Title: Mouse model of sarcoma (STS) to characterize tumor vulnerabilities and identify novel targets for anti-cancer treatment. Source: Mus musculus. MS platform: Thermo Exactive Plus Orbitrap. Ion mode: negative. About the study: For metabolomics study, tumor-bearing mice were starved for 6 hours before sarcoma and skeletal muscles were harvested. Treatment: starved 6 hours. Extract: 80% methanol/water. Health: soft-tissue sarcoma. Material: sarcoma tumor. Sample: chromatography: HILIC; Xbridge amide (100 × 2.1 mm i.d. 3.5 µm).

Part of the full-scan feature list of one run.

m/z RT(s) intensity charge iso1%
332.108 490 2.7e4 - -
193.100 490 2.6e4 - -
204.099 490 2.6e4 - -
284.099 490 2.2e4 - -
196.054 490 2.0e4 - -
446.020 490 1.7e4 - -
132.030 491 3.4e5 - -
117.019 491 3.2e5 - -
320.075 491 3.2e5 1 8
154.975 491 3.0e5 - -
221.012 491 2.5e5 - -
138.980 491 2.1e5 - -
177.041 491 2.1e5 - -
215.033 491 2.1e5 - -
252.039 491 1.9e5 - -
261.047 491 1.5e5 - -
113.024 491 1.4e5 - -
143.035 491 1.4e5 - -
267.072 491 1.2e5 - -
310.126 491 1.2e5 - -
321.068 491 1.2e5 - -
353.507 491 1.2e5 - -
362.122 491 1.2e5 - -
337.046 491 1.1e5 - -
218.006 491 1.1e5 1 23
222.015 491 9.0e4 - -
366.109 491 9.0e4 - -
101.024 491 8.9e4 - -
325.125 491 8.4e4 - -
145.098 491 7.6e4 - -
217.012 491 7.3e4 - -
155.059 491 6.5e4 - -
219.049 491 6.2e4 - -
175.025 491 6.2e4 - -
246.950 491 6.1e4 - -
334.126 491 5.9e4 - -
314.989 491 5.5e4 - -
342.057 491 5.4e4 - -
110.985 491 5.2e4 - -
285.019 491 5.1e4 - -
137.036 491 5.0e4 - -
254.088 491 5.0e4 - -
219.036 491 4.8e4 - -
281.005 491 4.7e4 - -
291.049 491 4.6e4 - -
183.027 491 4.2e4 - -
126.905 491 4.2e4 - -
123.009 491 4.2e4 - -
220.996 491 4.1e4 - -
245.028 491 4.1e4 - -
281.070 491 4.0e4 - -
341.147 491 3.8e4 - -
323.092 491 3.5e4 - -
207.048 491 3.2e4 - -
337.000 491 3.1e4 - -
136.052 491 3.0e4 - -
442.089 491 2.9e4 - -
166.975 491 2.8e4 - -
248.983 491 2.7e4 - -
236.065 491 2.7e4 - -
354.062 491 2.7e4 - -
375.002 491 2.6e4 - -
157.087 491 2.6e4 - -
242.114 491 2.5e4 - -
278.981 491 2.4e4 - -
181.010 491 2.3e4 - -
325.185 491 2.3e4 - -
273.001 491 2.2e4 - -
221.984 491 2.2e4 - -
467.229 491 2.2e4 - -
208.083 491 2.1e4 - -
164.072 491 2.1e4 - -
281.052 491 2.0e4 - -
314.980 491 2.0e4 - -
133.018 491 2.0e4 - -
138.020 491 1.8e4 - -
283.041 491 1.8e4 - -
218.999 491 1.1e4 - -
178.072 493 1.0e5 - -
227.054 493 8.1e4 - -
217.030 493 8.0e4 - -
407.118 493 6.1e4 - -
263.038 493 6.0e4 - -
155.010 493 5.8e4 - -
348.141 493 5.3e4 - -
235.014 493 5.1e4 - -
228.064 493 4.8e4 - -
286.189 493 4.2e4 - -
279.012 493 2.6e4 - -
147.049 493 2.4e4 - -
175.947 493 2.2e4 - -
357.142 493 2.2e4 - -
187.010 493 2.0e4 - -
241.031 493 1.9e4 - -
286.105 493 1.9e4 - -
378.013 493 1.8e4 - -
145.014 493 1.7e4 - -
264.109 494 3.2e5 - -
366.063 494 3.0e5 - -
297.157 494 2.4e5 1 14
211.084 494 1.5e5 - -
165.019 494 3.6e4 - -
154.069 494 3.5e4 - -
440.100 494 3.1e4 - -
202.988 494 3.0e4 - -
283.029 494 3.0e4 - -
313.128 494 2.4e4 - -
171.103 494 2.2e4 - -
205.053 494 2.0e4 - -
203.056 494 1.7e4 - -
202.939 494 1.7e4 - -
171.020 494 1.3e4 - -
183.102 494 1.1e4 - -
280.036 495 3.1e5 1 7
122.970 495 1.8e5 - -
122.985 495 8.9e4 - -
405.092 495 5.6e4 - -
369.022 495 4.3e4 - -
290.068 495 4.0e4 - -
274.021 495 3.9e4 - -
154.056 495 3.6e4 - -
296.137 495 3.3e4 - -
448.004 495 3.0e4 - -
393.101 495 2.7e4 - -
337.128 495 2.3e4 - -
527.956 495 2.2e4 - -
230.022 495 2.1e4 - -
284.125 495 1.7e4 - -
101.061 495 1.6e4 - -
336.887 495 1.5e4 - -
257.089 495 1.4e4 - -
116.934 495 1.3e4 - -
530.105 495 1.2e4 - -
182.059 496 2.0e5 1 5
250.093 496 1.3e5 1 10
244.059 496 1.1e5 - -
176.044 496 8.1e4 - -
236.078 496 6.6e4 - -
236.992 496 5.2e4 - -
161.010 496 4.6e4 - -
572.306 496 4.3e4 - -
146.025 496 3.7e4 - -
299.136 496 3.6e4 - -
255.110 496 3.4e4 - -
213.099 496 2.7e4 - -
278.047 496 2.5e4 - -
134.973 496 2.0e4 - -
118.952 496 1.9e4 - -
196.929 496 1.8e4 - -
150.002 496 1.2e4 - -
123.902 496 1.1e4 - -
127.015 496 1.1e4 - -
224.166 496 1.0e4 - -
157.994 496 9.3e3 - -
163.008 496 7.8e3 - -
493.167 498 5.9e4 - -
178.945 498 5.3e4 - -
433.147 498 4.7e4 - -
302.147 498 4.1e4 - -
117.004 498 2.6e4 - -
147.041 498 2.4e4 - -
238.911 498 1.8e4 - -
307.151 498 1.8e4 - -
192.018 498 1.7e4 - -
200.955 498 1.6e4 - -
214.940 498 1.5e4 - -
252.970 498 1.5e4 - -
116.007 498 1.0e4 - -
120.017 498 9.3e3 - -
132.982 499 8.5e4 - -
176.984 499 5.6e4 - -
172.958 499 3.7e4 - -
180.941 499 2.8e4 - -
160.016 499 2.3e4 - -
175.996 499 2.2e4 - -
227.005 499 2.0e4 - -
176.949 499 1.7e4 - -
152.927 499 1.7e4 - -
349.144 499 1.6e4 - -
158.082 499 1.5e4 - -
152.012 499 1.3e4 - -
256.996 499 1.3e4 - -
423.030 499 1.3e4 - -
270.003 499 1.2e4 - -
240.964 499 1.1e4 - -
136.949 499 1.1e4 - -
281.249 499 9.9e3 - -
210.959 499 9.5e3 - -
160.977 499 9.0e3 - -
156.991 500 2.1e5 - -
119.017 500 1.9e5 - -
280.104 500 1.6e5 - -
382.136 500 1.1e5 - -
241.094 500 4.2e4 - -
258.182 500 3.9e4 - -
317.147 500 3.5e4 - -
202.029 500 3.4e4 - -
127.001 500 2.2e4 - -
397.115 500 2.2e4 - -
345.059 502 2.4e5 - -
473.188 502 1.9e5 - -
263.055 502 1.2e5 - -
274.141 502 1.2e5 - -
266.088 502 9.3e4 - -
383.089 502 8.9e4 - -
408.166 502 8.6e4 - -
307.090 502 5.9e4 - -
366.119 502 4.9e4 - -
367.111 502 3.5e4 - -
164.083 502 2.9e4 - -
293.176 502 1.7e4 - -
334.126 503 2.2e5 1 12
163.099 503 9.3e4 - -
485.129 503 6.7e4 - -
648.290 503 5.3e4 - -
284.081 503 5.2e4 - -
115.076 503 5.0e4 - -
411.129 504 6.5e4 - -
356.158 504 3.6e4 - -
294.192 504 3.4e4 - -
457.051 504 1.8e4 - -
145.051 504 1.3e4 - -
422.181 505 3.0e5 1 15
517.194 505 2.6e5 - -
381.127 505 1.9e5 - -
499.144 505 1.8e5 1 11
151.051 505 1.3e5 - -
126.031 505 1.2e5 - -
375.048 505 1.1e5 - -
426.162 505 7.8e4 - -
587.162 505 6.8e4 - -
178.099 505 6.5e4 - -
577.205 505 6.5e4 - -
662.305 505 5.8e4 - -
119.811 505 5.2e4 - -
357.085 505 2.1e4 - -
599.197 505 2.1e4 - -
169.087 505 1.3e4 - -
380.134 506 2.6e5 1 16
171.139 506 2.0e5 - -
397.104 506 2.0e5 1 10
514.299 506 1.2e5 - -
260.125 506 1.1e5 - -
277.070 506 9.5e4 - -
253.130 506 8.8e4 - -
729.271 506 6.4e4 - -
199.170 506 6.1e4 - -
126.056 506 6.0e4 - -
194.057 506 5.4e4 - -
248.044 506 5.0e4 - -
521.126 506 3.8e4 - -
169.075 506 3.6e4 - -
364.130 506 3.5e4 - -
119.035 506 1.5e4 - -
341.109 507 3.5e5 1 12
323.097 507 3.0e5 1 10
161.045 507 2.4e5 - -
383.120 507 1.3e5 1 21
601.139 507 1.2e5 - -
339.072 507 9.9e4 - -
295.072 507 7.8e4 - -
383.537 507 5.5e4 - -
279.095 507 5.3e4 - -
343.100 507 3.4e4 - -
143.035 507 3.2e4 - -
402.116 507 2.9e4 - -
217.119 508 9.9e4 - -
425.130 508 8.1e4 - -
443.141 508 4.9e4 - -
425.117 508 3.9e4 - -
236.948 508 2.7e4 - -
523.202 508 2.6e4 - -
238.982 508 2.4e4 - -
227.005 508 2.3e4 - -
143.071 508 2.1e4 - -
480.184 510 1.7e5 1 20
239.017 510 6.2e4 - -
394.185 510 6.0e4 - -
301.089 510 3.9e4 - -
244.059 510 3.2e4 - -
284.268 510 3.0e4 - -
259.141 510 2.4e4 - -
340.127 510 2.2e4 - -
362.051 510 2.1e4 - -
321.130 510 1.9e4 - -
401.130 510 1.5e4 - -
581.232 510 1.4e4 - -
272.173 510 1.4e4 - -
818.593 510 1.1e4 - -
198.984 510 1.1e4 - -
130.051 510 1.0e4 - -
145.062 511 1.6e5 1 8
148.063 511 4.4e4 - -
302.111 511 2.3e4 - -
171.103 511 2.2e4 - -
145.098 511 2.1e4 - -
347.059 511 1.9e4 - -
264.474 511 1.7e4 - -
165.041 511 1.7e4 - -
479.033 511 1.6e4 - -
293.176 511 1.5e4 - -
158.926 511 1.5e4 - -
302.065 511 1.5e4 - -
158.082 511 1.4e4 - -
349.045 511 1.4e4 - -
173.009 511 1.4e4 - -
175.061 511 1.4e4 - -
506.992 511 1.3e4 - -
381.056 511 1.3e4 - -
589.978 511 1.1e4 - -
141.010 511 1.1e4 - -
123.902 511 1.1e4 - -
588.982 511 1.1e4 - -
122.025 511 1.0e4 - -
228.064 511 9.4e3 - -
275.017 511 8.8e3 - -
221.060 512 5.9e4 - -
178.945 512 5.0e4 - -
369.022 512 2.9e4 - -
301.081 512 2.5e4 - -
416.023 512 2.1e4 - -
746.287 512 2.0e4 - -
180.941 512 2.0e4 - -
229.012 512 1.9e4 - -
153.067 512 1.8e4 - -
159.114 512 1.6e4 - -
116.934 512 1.5e4 - -
185.093 512 1.4e4 - -
378.982 512 1.4e4 - -
226.996 512 1.3e4 - -
144.067 512 1.3e4 - -
402.011 512 1.2e4 - -
218.947 512 1.1e4 - -
102.056 512 1.1e4 - -
259.008 512 9.9e3 - -
214.049 512 9.7e3 - -
423.031 512 9.4e3 - -
271.117 512 9.2e3 - -
173.016 512 9.1e3 - -
256.903 512 9.0e3 - -
246.951 512 8.4e3 - -
281.249 512 8.2e3 - -
212.065 512 7.8e3 - -
119.017 514 2.0e5 1 4
274.141 514 1.2e5 1 12
216.928 514 5.7e4 - -
198.918 514 2.3e4 - -
448.005 514 2.1e4 - -
246.146 514 1.9e4 - -
530.172 514 1.4e4 - -
160.977 514 1.4e4 - -
220.971 514 8.7e3 - -
130.993 514 8.0e3 - -
142.051 514 7.9e3 - -
252.102 515 7.2e4 - -
178.960 515 3.7e4 - -
244.167 515 3.5e4 - -
331.163 515 2.1e4 - -
152.927 515 1.9e4 - -
196.929 515 1.8e4 - -
274.021 515 1.6e4 - -
113.036 515 1.4e4 - -
189.088 515 1.3e4 - -
174.088 515 1.2e4 - -
259.970 515 1.1e4 - -
910.002 515 1.1e4 - -
216.992 515 1.1e4 - -
844.934 515 1.1e4 - -
331.072 515 9.4e3 - -
844.787 515 9.0e3 - -
296.123 515 7.8e3 - -
161.011 516 4.5e4 - -
176.949 516 3.4e4 - -
985.753 516 2.4e4 - -
373.210 516 2.3e4 - -
302.147 516 2.2e4 - -
909.849 516 1.8e4 - -
985.672 516 1.6e4 - -
307.151 516 1.2e4 - -
164.072 516 1.0e4 - -
241.218 516 9.1e3 - -
175.947 516 8.6e3 - -
910.158 516 8.1e3 - -
398.131 518 2.7e5 1 15
242.115 518 4.4e4 - -
260.136 518 2.9e4 - -
910.079 518 2.0e4 - -
135.031 518 1.7e4 - -
141.022 518 1.4e4 - -
272.150 518 1.2e4 - -
261.129 518 9.0e3 - -
282.107 518 8.3e3 - -
236.993 519 6.1e4 - -
232.130 519 3.9e4 - -
605.194 519 2.3e4 - -
482.262 519 1.7e4 - -
327.182 519 1.3e4 - -
160.018 519 1.1e4 - -
183.103 519 8.8e3 - -
763.197 521 3.0e4 - -
